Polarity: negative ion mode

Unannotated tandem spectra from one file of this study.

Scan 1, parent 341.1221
115.076 100
69.015 90
114.951 18
117.004 14
78.959 8
277.306 7
53.033 7
139.028 7
120.838 6

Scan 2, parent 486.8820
87.085 100
52.031 90
167.790 89
82.097 88
102.022 86
278.303 85
77.040 84
96.904 84
285.995 83
362.981 82

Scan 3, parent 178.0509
134.061 100
70.096 46
90.998 44
69.880 39
134.988 37
178.051 30
155.201 6
103.029 6
85.118 5
111.866 4
114.845 4
94.957 4
94.024 4

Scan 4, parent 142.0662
114.951 100
142.066 50
98.956 16
96.941 4
120.095 2

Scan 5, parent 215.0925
61.988 100
125.873 43
126.881 28
129.938 23
122.893 18
139.912 13
60.977 11

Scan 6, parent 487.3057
68.905 100
220.999 6
60.969 5
72.941 5
193.174 5
89.094 5
175.844 5
285.303 5
147.853 5
257.008 5

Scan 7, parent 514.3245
61.988 100
68.896 4
68.905 4

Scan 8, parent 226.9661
130.984 100
102.989 37
158.979 32
86.994 18
114.989 13
70.999 8

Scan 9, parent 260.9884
204.999 100
68.935 35
107.050 12
186.988 8
189.004 5
216.999 5
232.994 4
114.951 3
217.067 2
91.080 2
53.969 2

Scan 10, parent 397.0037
107.050 100
187.007 90
79.957 33
80.965 6
68.969 5

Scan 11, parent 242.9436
146.961 100
118.966 51
174.956 43

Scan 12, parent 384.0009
384.001 100
368.978 11
68.990 8
352.945 4
149.009 3
68.985 1
366.839 1
220.940 1
88.085 1
50.960 1
80.053 1
277.992 1
128.071 1
169.878 1

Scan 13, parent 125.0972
114.951 100
69.869 59
75.849 16
71.723 16
58.199 14
100.726 12
101.788 12
116.215 12
60.521 12

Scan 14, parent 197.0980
114.952 100
113.955 90
112.956 57
61.988 12
96.941 9
95.945 8
94.946 3

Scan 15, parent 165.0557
69.585 100
81.533 14
70.508 12
129.732 12
97.208 12
64.885 12
68.808 11

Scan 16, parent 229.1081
69.584 100
76.969 21
112.228 16
174.608 16
64.085 16
103.486 15
92.643 14
117.189 14

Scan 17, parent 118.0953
118.095 100
100.926 64
70.887 12
101.924 12
93.089 9
56.953 7
81.093 7
77.082 6
111.095 6
112.054 6
95.953 6

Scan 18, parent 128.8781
128.878 100
97.046 3
119.096 3

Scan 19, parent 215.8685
125.873 100
61.988 66
126.881 24
159.936 12
69.970 12
157.863 8
129.938 6
113.944 3
99.958 2
52.932 2

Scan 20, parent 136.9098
92.920 100
108.021 8
90.904 7
115.866 6
58.975 6
55.968 6
87.925 5

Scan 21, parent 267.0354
114.952 100
239.040 26
223.046 10
96.941 8
142.946 5
221.029 5
193.034 5
98.956 4
156.962 3
138.951 3

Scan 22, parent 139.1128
69.857 100
71.725 39
54.751 18
71.613 17
107.849 16
139.112 15
105.823 15

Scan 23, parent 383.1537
96.960 100
383.154 18
68.991 5
79.957 4

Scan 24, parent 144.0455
144.046 100
69.796 49
74.427 9
54.420 8
58.166 7

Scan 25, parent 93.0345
93.035 100
70.762 4
65.039 4
71.727 3
69.048 1

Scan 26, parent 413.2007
96.960 100
413.200 26
79.957 4
68.950 3

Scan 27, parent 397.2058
96.960 100
397.206 25
79.957 4

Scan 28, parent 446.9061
68.925 100
176.044 30
174.957 30
146.961 10
81.046 8
104.954 7
244.033 7
75.995 5
50.077 5
81.912 4
222.032 4
148.062 4
156.144 4
439.219 4

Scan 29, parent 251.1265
251.126 100
183.139 43
223.131 35
203.106 8
198.224 5

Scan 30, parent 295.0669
114.952 100
267.072 24
69.098 18
251.077 8
96.941 7
142.946 7
98.956 3
221.067 3
295.068 3
138.952 2
249.062 2
156.962 2
219.050 2

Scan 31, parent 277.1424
277.142 100
223.131 17
209.155 13
203.105 7
193.893 4
231.135 3
168.792 3
199.818 3
201.917 3
181.164 3

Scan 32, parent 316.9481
112.986 100
68.991 31
68.996 9

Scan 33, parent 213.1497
57.975 100
81.023 68
142.382 61

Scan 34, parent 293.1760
221.155 100
236.105 50
220.147 46
205.123 20
148.053 16
177.092 10
192.115 8
71.013 7
68.968 3
164.085 2

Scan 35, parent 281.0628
187.037 100
265.031 97
261.057 78
178.005 62
281.062 49
191.012 26
167.031 18
119.030 17
245.025 11
99.024 10
157.010 9
207.043 9
241.051 8
137.040 8

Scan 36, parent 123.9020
114.952 100
71.736 7
113.955 7
91.014 4
71.743 4
71.730 3
53.641 3
54.393 3
85.286 3
96.262 3
66.424 3
74.165 3
77.224 3
78.356 3

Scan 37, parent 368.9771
168.990 100
69.029 53
118.993 34
79.957 5
218.987 5
320.785 4
308.980 4
85.948 4
240.802 4
138.917 3
278.759 3
238.090 3

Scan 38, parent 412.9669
220.976 100
168.990 47
261.189 13
173.220 12
401.055 12
258.801 12
401.985 11
160.210 11

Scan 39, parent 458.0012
220.976 100
369.015 82
146.957 31
367.000 24
413.004 8
149.010 7
218.960 4
164.968 4
129.867 3
414.008 2
399.995 2

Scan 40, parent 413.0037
220.976 100
146.957 34
366.999 23
369.016 16
68.920 14
149.009 11
164.968 10
69.064 7
68.926 6
74.991 4
218.960 3

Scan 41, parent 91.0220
74.991 100
69.069 34
59.967 16
91.022 3
66.993 3

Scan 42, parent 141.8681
141.868 100
69.835 39
114.951 23
69.537 22
69.842 12
71.827 3
69.546 3
57.069 3
87.280 2
54.650 2
123.745 2
63.269 2
125.307 2
127.647 2

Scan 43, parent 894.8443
248.961 100
316.948 71
180.973 48
384.936 30
452.923 18
520.912 6
588.899 2

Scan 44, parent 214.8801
122.894 100
61.988 53
68.954 31
186.898 20
125.874 20
168.887 4

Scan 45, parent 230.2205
230.221 100
69.821 2
69.827 2

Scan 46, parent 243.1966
59.014 100
243.197 4
69.508 3

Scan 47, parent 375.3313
230.221 100
288.171 18

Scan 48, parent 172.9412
131.082 100
68.923 11
156.078 5

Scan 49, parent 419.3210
69.026 100
230.221 36
65.082 9
59.924 8
50.995 8
311.353 8
51.060 8
314.150 8
124.931 7
386.158 7

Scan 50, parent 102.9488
87.925 100
58.958 98
68.921 14
69.903 9
56.943 3
89.925 2

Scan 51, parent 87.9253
87.925 100
62.007 5
59.773 5
81.822 5
77.176 5

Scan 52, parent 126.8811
126.881 100
70.047 11
114.952 8
70.052 6
116.948 6
70.037 2
69.902 2
70.058 2

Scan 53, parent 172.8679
128.878 100
154.948 20
116.949 10
127.870 6
111.008 3

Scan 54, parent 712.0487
112.931 100
376.990 48
194.974 40
93.018 32
459.037 29
176.984 25
213.973 24
101.043 24
173.022 20
103.920 19
68.928 18
96.993 17
169.027 16
623.060 16

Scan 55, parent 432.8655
150.965 100
243.980 97
65.021 88
317.184 86
156.969 81
166.092 79

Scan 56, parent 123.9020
70.106 100
114.952 53
123.902 14
79.490 11
108.417 10
73.972 10
55.720 10
84.307 10
52.536 9
58.735 9
61.439 9
99.842 9
83.483 8
83.205 8

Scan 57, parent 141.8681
141.868 100
81.952 2
87.086 2
52.000 2
88.939 2

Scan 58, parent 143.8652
143.866 100
85.930 8
71.940 4
77.060 4

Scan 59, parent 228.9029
124.007 100
51.024 73
91.865 66
107.997 62
117.140 53

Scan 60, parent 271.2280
59.014 100
271.228 4
69.352 2
